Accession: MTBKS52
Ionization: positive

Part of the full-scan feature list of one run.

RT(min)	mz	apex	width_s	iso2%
14.00	417.216	5.7e1	3	-
14.00	181.125	1.6e1	3	-
14.01	143.963	6.2e1	5	-
14.01	616.372	5.2e1	6	-
14.01	112.521	3.2e1	66	-
14.01	429.245	1.7e1	3	-
14.02	142.993	1.9e1	3	-
14.02	317.197	1.5e1	6	-
14.03	113.019	3.4e1	23	-
14.04	140.997	4.4e1	5	-
14.04	223.988	2.5e1	8	-
14.04	356.276	1.7e1	7	-
14.05	355.269	4.3e1	6	-
14.05	264.232	1.8e1	5	-
14.06	115.967	2.1e1	11	-
14.06	445.110	1.3e1	5	-
14.07	241.878	1.8e1	3	-
14.08	337.257	6.9e1	9	-
14.08	491.127	1.5e1	7	-
14.09	263.229	6.8e1	4	-
14.09	110.023	2.5e1	21	-
14.09	165.986	2.1e1	5	-
14.11	452.356	2.8e1	7	-
14.11	101.072	2.1e1	6	-
14.11	113.967	1.6e1	15	-
14.11	290.605	3.9e1	4	-
14.11	375.283	1.7e1	5	-
14.13	270.589	3.5e1	5	-
14.13	277.214	2.1e1	4	-
14.13	137.135	1.3e1	6	-
14.14	109.109	2.3e1	5	-
14.14	123.121	2.3e1	5	-
14.14	101.077	1.9e1	9	-
14.14	615.178	1.7e1	6	-
14.14	209.149	1.7e1	4	-
14.15	223.987	2.7e1	4	-
14.15	814.361	2.6e1	5	-
14.15	457.211	2.1e1	5	-
14.15	511.700	2.1e1	4	-
14.16	537.151	5.2e1	7	-
